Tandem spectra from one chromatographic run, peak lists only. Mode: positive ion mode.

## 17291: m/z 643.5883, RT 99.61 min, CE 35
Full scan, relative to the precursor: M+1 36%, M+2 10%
296.3585 = 14
399.1192 = 57
402.3079 = 36
414.7706 = 55
441.1120 = 13
486.9798 = 14
489.0314 = 20
508.4180 = 25
530.1458 = 17
562.6940 = 24
576.5731 = 49
596.5390 = 47
597.6169 = 39
598.4089 = 20
599.3996 = 36
607.6088 = 24
611.3032 = 16
612.4288 = 52
625.3015 = 100

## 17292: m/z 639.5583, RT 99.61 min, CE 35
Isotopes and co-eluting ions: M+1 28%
249.2602 = 10
340.9640 = 9
352.3087 = 9
361.4410 = 18
383.1453 = 9
389.3474 = 56
407.4127 = 12
439.4992 = 90
457.2043 = 19
463.4346 = 12
467.4210 = 19
485.2282 = 18
497.5969 = 15
541.3588 = 18
543.5439 = 10
546.3118 = 18
580.5947 = 9
599.6793 = 9
603.8348 = 14
611.4719 = 40
621.4274 = 100
622.3432 = 36

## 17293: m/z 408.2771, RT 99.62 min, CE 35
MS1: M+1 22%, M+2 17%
201.2437 = 15
247.2414 = 33
276.0515 = 86
323.1993 = 52
341.3232 = 30
343.2727 = 20
349.1450 = 49
354.7653 = 34
358.6904 = 20
371.7864 = 59
372.9796 = 53
390.0092 = 100
390.8670 = 23

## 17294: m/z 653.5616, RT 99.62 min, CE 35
205.2067 = 24
241.2692 = 8
259.2354 = 9
265.2585 = 18
301.1076 = 8
323.4019 = 19
357.3318 = 23
365.3552 = 14
389.3505 = 7
401.3217 = 14
406.4862 = 14
434.3362 = 7
439.4094 = 31
481.6951 = 8
550.7820 = 38
555.2881 = 11
598.6113 = 51
599.4199 = 15
618.6793 = 15
625.5628 = 11
635.5042 = 100
636.9138 = 47

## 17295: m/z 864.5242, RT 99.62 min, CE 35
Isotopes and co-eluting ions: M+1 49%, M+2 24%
311.2205 = 4
329.2458 = 11
342.8591 = 3
357.3706 = 6
373.1718 = 3
461.3594 = 7
477.3315 = 6
525.1731 = 3
564.1024 = 3
595.1100 = 2
604.6585 = 5
639.3319 = 6
652.9608 = 3
655.6168 = 5
725.1962 = 4
741.2114 = 5
743.3357 = 33
758.6624 = 3
759.4901 = 4
837.1514 = 4
845.3749 = 5
847.3202 = 100

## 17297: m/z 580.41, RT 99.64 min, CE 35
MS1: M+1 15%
383.4222 = 11
400.6631 = 100
423.1385 = 31
435.4888 = 11
476.7548 = 11
482.2065 = 37
531.3907 = 19
545.1848 = 12
549.4724 = 29
561.5399 = 53
562.4260 = 48

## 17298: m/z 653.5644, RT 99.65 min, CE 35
247.1898 = 12
258.2861 = 13
320.1299 = 20
333.3947 = 15
351.2412 = 19
386.8603 = 28
401.1151 = 55
408.9689 = 22
441.4375 = 21
453.4883 = 16
457.3256 = 30
481.6794 = 28
537.0265 = 16
541.3099 = 25
568.5067 = 15
599.6870 = 36
600.5519 = 12
602.0060 = 18
604.4014 = 19
611.7916 = 14
635.5721 = 100
636.2908 = 32

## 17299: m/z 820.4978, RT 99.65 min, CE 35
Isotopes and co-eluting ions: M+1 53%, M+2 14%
264.9256 = 6
286.8649 = 4
297.1341 = 3
419.4834 = 3
462.8799 = 4
477.4852 = 3
507.1002 = 3
560.6454 = 4
580.3665 = 3
593.2034 = 11
595.2339 = 4
606.2646 = 3
653.1577 = 8
664.3942 = 8
695.7211 = 4
699.2894 = 67
761.8561 = 3
774.1087 = 2
784.3876 = 4
803.2487 = 100

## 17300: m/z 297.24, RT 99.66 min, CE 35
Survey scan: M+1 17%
108.9988 = 6
123.0476 = 7
139.1114 = 3
163.0342 = 3
191.2058 = 12
196.9664 = 8
211.1323 = 7
235.9426 = 3
239.3018 = 14
279.2083 = 100

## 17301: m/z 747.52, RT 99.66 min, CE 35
271.2711 = 5
316.3911 = 7
492.5774 = 3
499.3546 = 5
507.4542 = 9
547.3242 = 28
575.3070 = 6
604.4914 = 6
609.1213 = 2
612.1750 = 17
636.6846 = 11
663.2995 = 64
700.9105 = 9
715.2877 = 14
716.3566 = 27
718.2899 = 9
729.5098 = 100
730.4988 = 21

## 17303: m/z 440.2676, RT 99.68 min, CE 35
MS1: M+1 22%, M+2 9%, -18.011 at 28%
132.8563 = 16
161.1651 = 8
187.0853 = 9
221.2672 = 7
333.9643 = 4
339.2839 = 15
353.4195 = 12
355.0983 = 5
357.2180 = 6
369.4352 = 14
379.2370 = 6
381.9234 = 6
382.9539 = 10
386.8521 = 6
394.3443 = 15
397.3732 = 7
403.8318 = 14
405.3099 = 8
409.1617 = 16
421.4850 = 61
422.2965 = 100
423.0497 = 9

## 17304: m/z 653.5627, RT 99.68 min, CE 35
257.7320 = 10
299.3284 = 23
332.9057 = 12
336.9905 = 39
341.1547 = 74
343.0651 = 10
355.3380 = 30
371.4487 = 24
383.0016 = 26
385.1982 = 26
389.4037 = 13
401.3499 = 19
439.7074 = 10
464.5364 = 19
551.8522 = 15
597.6494 = 32
599.7986 = 15
611.5998 = 14
617.6008 = 28
635.2121 = 100
635.9813 = 16
637.1649 = 13

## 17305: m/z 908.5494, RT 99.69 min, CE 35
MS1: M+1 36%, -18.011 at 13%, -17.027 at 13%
341.1175 = 3
368.2000 = 6
397.2900 = 12
416.7667 = 9
521.0977 = 19
566.2725 = 6
611.1978 = 3
653.3084 = 19
751.8979 = 9
787.1855 = 40
792.8414 = 20
794.9991 = 27
891.3698 = 100

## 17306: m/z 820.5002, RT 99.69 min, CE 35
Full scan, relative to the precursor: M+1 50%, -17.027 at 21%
342.0916 = 4
443.3560 = 7
477.0672 = 6
488.9047 = 3
595.1534 = 17
697.2142 = 10
699.3305 = 37
701.8223 = 3
715.2933 = 6
787.5524 = 20
801.6370 = 6
803.3647 = 100

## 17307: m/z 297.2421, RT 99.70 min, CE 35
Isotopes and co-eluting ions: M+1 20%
105.0848 = 14
142.9321 = 10
151.0566 = 13
171.1835 = 13
181.0300 = 4
197.1511 = 19
221.2496 = 28
251.3093 = 22
252.7796 = 4
260.8911 = 25
279.2556 = 100
280.0485 = 7

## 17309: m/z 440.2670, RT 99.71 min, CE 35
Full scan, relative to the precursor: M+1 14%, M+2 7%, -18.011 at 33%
175.0343 = 5
189.1931 = 5
201.9993 = 4
241.2700 = 7
282.0774 = 7
309.2596 = 4
311.2903 = 5
333.0626 = 4
339.2374 = 7
346.1061 = 5
353.2876 = 12
373.0086 = 6
384.1688 = 6
387.1895 = 5
391.1797 = 12
399.2391 = 4
404.2475 = 7
405.0506 = 9
409.0639 = 5
421.4253 = 13
422.2653 = 100
423.3718 = 19

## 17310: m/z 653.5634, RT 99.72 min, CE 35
190.8080 = 8
204.9573 = 5
218.9550 = 20
265.2354 = 10
299.0527 = 3
341.1597 = 9
443.4204 = 8
509.3204 = 6
538.5740 = 11
557.2903 = 6
579.3998 = 13
599.6721 = 35
618.4913 = 4
635.5811 = 100
636.9412 = 5

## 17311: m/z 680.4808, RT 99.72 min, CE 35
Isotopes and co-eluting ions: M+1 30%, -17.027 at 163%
227.2046 = 48
278.0519 = 24
312.0309 = 22
357.3392 = 38
405.4200 = 96
438.4062 = 100
506.4814 = 21
568.7951 = 40
581.0112 = 16
661.4656 = 84
662.7324 = 56

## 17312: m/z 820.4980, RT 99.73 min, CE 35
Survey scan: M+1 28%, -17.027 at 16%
264.9365 = 3
267.2638 = 6
295.3225 = 5
309.0718 = 3
331.3243 = 10
353.3006 = 2
415.2259 = 11
431.0212 = 3
451.7317 = 3
533.8600 = 4
551.4225 = 7
566.2413 = 3
595.1954 = 5
596.2874 = 4
639.7778 = 6
683.9219 = 6
697.1608 = 5
699.3940 = 100
736.0536 = 7
763.9794 = 4
802.1512 = 14
803.3815 = 88

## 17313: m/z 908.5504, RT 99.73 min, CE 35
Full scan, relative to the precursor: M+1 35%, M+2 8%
329.2301 = 24
441.3391 = 8
449.7522 = 9
467.5256 = 9
479.4167 = 6
593.5308 = 5
627.2413 = 5
636.9255 = 24
715.3198 = 10
743.4714 = 9
787.3175 = 79
817.1071 = 4
891.3329 = 100

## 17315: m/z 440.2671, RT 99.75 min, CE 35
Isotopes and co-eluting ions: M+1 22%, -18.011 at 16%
146.9944 = 24
173.1089 = 8
203.1348 = 10
253.1335 = 13
313.2533 = 8
333.2010 = 9
336.3047 = 18
353.3867 = 11
381.1964 = 9
386.6826 = 19
396.2844 = 40
404.1139 = 20
422.1768 = 100

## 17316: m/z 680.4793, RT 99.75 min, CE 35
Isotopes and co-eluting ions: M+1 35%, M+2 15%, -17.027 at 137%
285.2166 = 19
325.3408 = 8
342.9743 = 15
377.1547 = 12
383.3192 = 8
409.1815 = 14
415.4117 = 28
513.9514 = 45
561.9014 = 40
564.7708 = 33
613.4582 = 100
631.1471 = 81
638.8006 = 10
641.8109 = 44
643.8893 = 17
645.3563 = 6
661.5866 = 24
662.6039 = 68
663.7659 = 49

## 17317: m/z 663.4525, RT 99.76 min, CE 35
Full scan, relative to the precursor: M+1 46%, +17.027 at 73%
495.5182 = 3
551.3899 = 13
552.4133 = 35
584.0156 = 2
607.4308 = 23
608.4670 = 100
633.3229 = 2

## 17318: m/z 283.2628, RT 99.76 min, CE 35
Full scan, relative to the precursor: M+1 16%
93.0312 = 7
97.0438 = 3
100.9945 = 4
110.8765 = 6
126.9308 = 4
149.1115 = 35
151.1514 = 6
154.9795 = 6
239.2798 = 5
241.1389 = 7
247.1957 = 19
255.0138 = 6
265.2364 = 100

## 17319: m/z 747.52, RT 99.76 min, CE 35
252.9387 = 8
265.2784 = 5
302.0126 = 5
316.2536 = 8
327.2029 = 10
406.1144 = 4
432.8873 = 9
441.3708 = 4
489.2084 = 3
490.8965 = 4
507.0414 = 4
542.2756 = 3
600.3780 = 4
612.8694 = 10
627.3928 = 3
645.7679 = 5
649.1795 = 6
663.4892 = 100
665.2641 = 6
728.4158 = 25
729.4634 = 47
730.4385 = 27

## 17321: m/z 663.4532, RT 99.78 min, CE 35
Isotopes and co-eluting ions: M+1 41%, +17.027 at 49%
495.4255 = 6
551.3873 = 53
607.3830 = 100

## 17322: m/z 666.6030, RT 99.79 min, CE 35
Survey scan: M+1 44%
262.7925 = 58
300.9983 = 12
309.0977 = 15
311.3018 = 100
373.3777 = 59
382.8291 = 38
408.9962 = 65
426.6769 = 27
440.3007 = 17
452.3071 = 14
486.5150 = 59
513.2476 = 31
521.5132 = 22
536.6835 = 11
554.4501 = 63
563.4565 = 18
604.6745 = 49
623.3306 = 9
630.1345 = 46
631.5688 = 78
647.7336 = 23
649.0128 = 22

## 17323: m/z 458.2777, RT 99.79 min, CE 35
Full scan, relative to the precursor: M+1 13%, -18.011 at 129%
135.0208 = 11
172.8837 = 9
203.0729 = 100
281.1381 = 6
283.9762 = 19
313.2332 = 12
329.9549 = 11
380.1617 = 9
383.6874 = 14
391.1696 = 9
411.7481 = 5
417.2130 = 14
422.7446 = 70
427.1138 = 45
440.2851 = 70
441.2881 = 47

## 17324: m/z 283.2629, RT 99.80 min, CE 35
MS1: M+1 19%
101.1224 = 2
109.1197 = 6
120.9147 = 4
122.9496 = 3
125.0201 = 3
133.0665 = 2
137.1488 = 4
148.9500 = 10
151.1176 = 4
154.9690 = 2
163.0545 = 3
165.0146 = 8
176.9226 = 3
191.1651 = 3
195.0915 = 2
237.0350 = 2
247.2759 = 44
248.3092 = 4
265.2362 = 100
283.2605 = 2

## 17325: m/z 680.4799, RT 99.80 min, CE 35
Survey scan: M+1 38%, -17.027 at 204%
210.8626 = 12
400.8417 = 38
409.0227 = 11
428.3226 = 21
462.1962 = 14
477.5439 = 27
510.7843 = 20
513.4034 = 11
520.5632 = 17
585.4178 = 13
593.3395 = 37
607.2922 = 13
618.4334 = 15
624.4194 = 14
629.4172 = 38
631.0353 = 15
634.6143 = 22
645.1065 = 43
652.4512 = 16
661.4296 = 22
662.5293 = 100
663.5941 = 25

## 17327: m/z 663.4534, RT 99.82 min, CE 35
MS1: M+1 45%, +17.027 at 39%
495.3790 = 4
551.3189 = 36
607.3192 = 100

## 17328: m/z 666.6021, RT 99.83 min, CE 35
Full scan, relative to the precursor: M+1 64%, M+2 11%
250.8160 = 10
382.9017 = 20
456.9293 = 13
496.3215 = 7
498.2390 = 8
501.2032 = 10
503.7067 = 13
504.5232 = 22
540.0403 = 7
547.2625 = 9
563.8905 = 12
568.9826 = 15
570.0773 = 21
585.6995 = 6
609.3369 = 100
610.6098 = 11
613.2730 = 8
617.5488 = 8
625.3177 = 19
630.8929 = 7
635.9787 = 23
648.4994 = 35

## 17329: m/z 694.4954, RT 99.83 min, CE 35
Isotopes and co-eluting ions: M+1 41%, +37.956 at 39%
607.3369 = 5
663.3498 = 100
675.4262 = 2

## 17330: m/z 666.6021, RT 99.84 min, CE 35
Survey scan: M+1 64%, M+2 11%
283.2469 = 33
295.3511 = 32
311.1324 = 46
358.3925 = 34
384.3439 = 34
396.3930 = 36
417.4191 = 34
469.4863 = 28
477.2328 = 40
491.7155 = 27
551.6182 = 30
589.5579 = 30
597.4638 = 46
608.5002 = 40
609.2504 = 85
618.5618 = 56
621.4080 = 100
623.8450 = 40
626.4935 = 61
649.0983 = 79
649.8228 = 62
650.6650 = 28

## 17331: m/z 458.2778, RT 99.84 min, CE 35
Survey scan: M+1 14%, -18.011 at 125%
135.9512 = 3
189.1478 = 23
204.9549 = 4
207.0219 = 20
255.2216 = 6
285.2662 = 4
353.2148 = 4
371.2221 = 5
374.2629 = 3
390.1285 = 10
391.0099 = 9
409.0357 = 5
414.1338 = 4
417.0737 = 3
418.3757 = 3
421.9605 = 11
423.3434 = 12
426.0964 = 8
427.1803 = 9
439.3298 = 10
440.1590 = 100
441.2317 = 51

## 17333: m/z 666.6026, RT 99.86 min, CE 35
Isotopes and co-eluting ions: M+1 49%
323.2563 = 12
328.1682 = 20
342.9460 = 19
468.4857 = 18
500.3198 = 6
527.9419 = 6
552.1412 = 10
554.4755 = 8
558.4196 = 15
583.1830 = 5
599.4387 = 33
607.6734 = 9
608.3587 = 55
609.4172 = 16
610.2592 = 8
612.7221 = 16
617.2368 = 6
630.3060 = 36
648.3781 = 100
650.4329 = 4

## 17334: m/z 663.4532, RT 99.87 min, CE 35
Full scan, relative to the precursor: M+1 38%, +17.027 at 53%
495.4451 = 3
551.3416 = 54
607.3488 = 100

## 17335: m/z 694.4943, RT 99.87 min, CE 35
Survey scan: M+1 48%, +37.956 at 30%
607.3172 = 8
663.3809 = 100

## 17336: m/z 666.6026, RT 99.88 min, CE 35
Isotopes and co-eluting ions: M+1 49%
267.9160 = 24
283.2531 = 20
285.7329 = 45
306.2268 = 64
369.8076 = 47
399.4186 = 42
467.4435 = 71
495.3865 = 45
524.5262 = 20
551.6657 = 17
553.5474 = 46
593.1290 = 26
593.7794 = 28
597.3705 = 22
600.1844 = 57
603.0345 = 28
605.0245 = 44
611.5570 = 66
618.4494 = 24
631.4286 = 72
642.6063 = 26
649.6713 = 100

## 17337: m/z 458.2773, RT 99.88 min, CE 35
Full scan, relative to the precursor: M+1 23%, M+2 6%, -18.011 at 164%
169.1127 = 9
239.1967 = 16
281.3253 = 15
299.2984 = 8
312.0906 = 9
332.1383 = 8
363.6794 = 16
370.2879 = 8
387.2696 = 12
388.2177 = 19
388.9573 = 28
399.3604 = 15
402.1810 = 14
409.2694 = 42
415.8012 = 8
419.8446 = 8
423.3640 = 29
427.0468 = 25
429.1022 = 16
439.3005 = 39
440.2365 = 100
441.1606 = 26

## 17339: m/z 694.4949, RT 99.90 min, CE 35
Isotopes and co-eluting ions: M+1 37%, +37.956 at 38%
607.4003 = 9
663.3937 = 100
676.2194 = 2
677.4111 = 3

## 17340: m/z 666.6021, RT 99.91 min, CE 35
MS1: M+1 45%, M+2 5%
201.2236 = 18
261.2360 = 32
279.1420 = 14
371.3788 = 16
401.4509 = 10
453.4944 = 14
467.3085 = 10
485.4641 = 16
495.8437 = 19
504.2206 = 12
506.1594 = 18
541.7390 = 18
554.4495 = 12
575.2267 = 13
593.7387 = 13
597.4670 = 21
623.4532 = 32
625.6470 = 42
626.6009 = 42
631.4164 = 49
649.6507 = 100
650.4733 = 16

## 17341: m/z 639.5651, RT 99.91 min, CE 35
188.9357 = 3
369.2797 = 4
387.1720 = 6
389.3790 = 30
391.2012 = 5
401.7506 = 4
403.4465 = 3
406.8489 = 3
429.4383 = 15
439.4291 = 52
453.4641 = 4
456.5173 = 15
457.2895 = 11
467.5319 = 100
484.7070 = 18
485.3344 = 26
507.7523 = 9
563.2900 = 5
582.2149 = 5
597.9993 = 4
611.6385 = 26
621.6088 = 33

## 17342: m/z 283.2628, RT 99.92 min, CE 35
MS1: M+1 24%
91.0624 = 6
94.9910 = 67
108.9914 = 8
113.1257 = 5
125.1319 = 5
137.0127 = 5
148.9184 = 50
162.9987 = 4
165.0606 = 4
191.1753 = 28
213.1654 = 17
220.2289 = 8
223.1665 = 6
227.0882 = 10
236.8997 = 17
247.2226 = 100

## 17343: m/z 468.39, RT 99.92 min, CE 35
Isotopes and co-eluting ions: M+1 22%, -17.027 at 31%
283.1496 = 2
450.1872 = 6
451.3965 = 100

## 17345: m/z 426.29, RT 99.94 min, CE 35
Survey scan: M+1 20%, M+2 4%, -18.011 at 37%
170.9291 = 14
174.9396 = 4
228.9991 = 9
271.2095 = 10
272.0676 = 8
278.1458 = 9
281.1912 = 9
283.1451 = 4
325.9024 = 7
328.3428 = 9
368.3991 = 4
369.9740 = 4
372.3360 = 5
377.4296 = 7
380.2539 = 7
382.2416 = 5
385.1420 = 5
391.1802 = 7
395.0871 = 8
407.6521 = 34
408.3095 = 100
409.4476 = 35

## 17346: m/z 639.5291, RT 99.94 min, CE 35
369.3978 = 6
389.2351 = 13
406.2561 = 6
406.9036 = 2
411.4655 = 20
429.1407 = 11
439.4867 = 44
443.5189 = 4
457.0056 = 4
467.5503 = 100
485.1568 = 45
514.7471 = 4
562.9747 = 3
583.1324 = 3
611.5382 = 10
621.5291 = 9

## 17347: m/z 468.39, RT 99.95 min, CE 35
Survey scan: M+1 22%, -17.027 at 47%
171.2213 = 2
297.0669 = 3
432.2692 = 3
450.6673 = 11
451.3831 = 100

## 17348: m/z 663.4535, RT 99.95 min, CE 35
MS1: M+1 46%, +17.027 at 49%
265.0974 = 2
495.5585 = 4
538.2469 = 3
551.2549 = 13
552.3758 = 34
607.3691 = 28
608.4360 = 100
645.5554 = 3
646.9226 = 2

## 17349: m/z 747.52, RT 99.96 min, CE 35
342.1605 = 15
397.2512 = 3
474.3330 = 4
480.4147 = 8
513.2521 = 3
547.1571 = 11
607.4891 = 7
612.3887 = 5
614.3026 = 3
621.5869 = 3
637.4091 = 3
649.7598 = 12
663.4631 = 100
674.3663 = 6
685.4489 = 10
689.7949 = 7
694.8515 = 6
712.1418 = 14
716.3360 = 9
728.5945 = 4
729.9556 = 14
730.8051 = 16

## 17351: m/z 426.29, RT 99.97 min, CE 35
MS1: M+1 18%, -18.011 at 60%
143.1171 = 14
155.1400 = 5
201.1172 = 8
203.0972 = 9
253.0993 = 11
255.1266 = 6
264.9726 = 6
282.3431 = 8
311.3876 = 6
326.3766 = 7
338.3439 = 5
339.3743 = 47
356.3803 = 17
359.8325 = 6
368.0981 = 4
372.8944 = 8
388.3855 = 12
391.2945 = 14
394.7600 = 16
395.4345 = 6
408.2176 = 100
409.2405 = 56

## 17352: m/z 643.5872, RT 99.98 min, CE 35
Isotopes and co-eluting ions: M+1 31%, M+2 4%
375.0852 = 15
392.2473 = 49
443.4575 = 47
446.2219 = 54
448.3143 = 24
470.4214 = 26
471.5232 = 22
473.2542 = 20
489.4078 = 22
490.5635 = 40
496.4539 = 17
549.2916 = 23
569.8660 = 15
583.0958 = 18
584.8325 = 32
597.1100 = 15
598.5390 = 100
608.3107 = 56
614.6459 = 40
625.0969 = 39
625.9076 = 30
626.5189 = 47

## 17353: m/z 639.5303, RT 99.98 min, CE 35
327.3495 = 2
381.9815 = 2
389.2498 = 7
407.1595 = 2
411.4077 = 22
429.1201 = 9
467.4448 = 100
484.8582 = 29
487.1577 = 3
506.6091 = 3
526.4628 = 3
563.5081 = 5
581.0515 = 4
611.4694 = 5
621.2471 = 4
621.8723 = 4

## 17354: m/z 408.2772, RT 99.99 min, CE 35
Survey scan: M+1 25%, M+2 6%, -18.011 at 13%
168.7986 = 3
173.1838 = 4
195.0619 = 12
207.1257 = 3
212.8055 = 9
215.1337 = 6
240.2487 = 4
243.1136 = 8
257.0607 = 2
258.9979 = 3
261.1252 = 2
265.2193 = 5
285.3204 = 2
301.3488 = 2
349.2243 = 2
359.2126 = 17
362.3803 = 4
372.8552 = 9
377.2752 = 100
390.2920 = 34
391.2077 = 7

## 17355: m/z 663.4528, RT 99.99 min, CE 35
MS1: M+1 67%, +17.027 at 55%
311.0494 = 5
361.3740 = 3
551.4413 = 11
552.3394 = 34
607.3901 = 11
608.3437 = 100
621.8852 = 4
647.5622 = 4

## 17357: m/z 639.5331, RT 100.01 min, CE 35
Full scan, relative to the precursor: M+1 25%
371.3276 = 2
389.2983 = 7
406.8399 = 3
411.3348 = 20
428.9420 = 5
439.4417 = 17
457.1385 = 2
467.4717 = 100
485.1446 = 30
507.4437 = 3
611.3638 = 4
621.4348 = 10

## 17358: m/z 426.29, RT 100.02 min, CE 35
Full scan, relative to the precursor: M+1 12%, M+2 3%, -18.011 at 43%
180.1626 = 2
215.1963 = 6
252.9810 = 3
257.1825 = 18
261.2711 = 2
263.2805 = 4
280.0295 = 3
281.2093 = 10
286.2883 = 3
314.3642 = 6
332.1374 = 6
336.1855 = 9
355.2631 = 2
356.7777 = 3
361.0392 = 5
376.7332 = 5
383.7251 = 3
391.1323 = 16
398.3652 = 3
408.2434 = 100
410.2164 = 3
411.5004 = 3

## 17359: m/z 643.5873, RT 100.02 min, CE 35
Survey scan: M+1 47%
289.2814 = 31
357.4405 = 18
359.2708 = 22
415.4687 = 19
435.3799 = 38
441.4333 = 11
469.3314 = 35
471.4327 = 53
486.9739 = 12
488.0087 = 23
496.5510 = 8
506.8333 = 15
550.3010 = 9
555.7463 = 40
589.8817 = 12
593.7590 = 23
594.4868 = 13
607.3439 = 16
625.2249 = 20
626.6578 = 100
627.5193 = 9
632.0182 = 20

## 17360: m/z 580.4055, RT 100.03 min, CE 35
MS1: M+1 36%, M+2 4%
201.0518 = 15
229.1570 = 10
245.0205 = 7
257.1537 = 100
283.3025 = 12
284.9468 = 6
300.0361 = 16
378.8998 = 7
383.2881 = 50
400.4688 = 52
401.1873 = 30
435.9419 = 4
459.2979 = 4
492.9695 = 6
494.9398 = 4
497.7136 = 5
503.6016 = 10
510.4496 = 8
549.5162 = 6
561.5107 = 13
562.4780 = 6
563.6589 = 6

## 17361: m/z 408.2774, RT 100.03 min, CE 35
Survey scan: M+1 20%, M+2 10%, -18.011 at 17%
143.0580 = 6
208.9315 = 4
225.0118 = 11
239.2395 = 18
266.1122 = 5
281.2954 = 6
291.0524 = 5
324.0672 = 9
337.2917 = 8
341.1545 = 13
346.7217 = 5
349.1110 = 6
355.4086 = 18
359.2044 = 32
364.3703 = 14
367.3687 = 5
372.4452 = 12
373.3429 = 11
377.3181 = 100
390.2395 = 55
390.9427 = 18
391.8123 = 4

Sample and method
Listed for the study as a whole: food metagenome, blank sample
Mass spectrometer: LTQ-FT (Thermo Fisher Scientific)
Run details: food: Yogurt; organism: food metagenome
Title: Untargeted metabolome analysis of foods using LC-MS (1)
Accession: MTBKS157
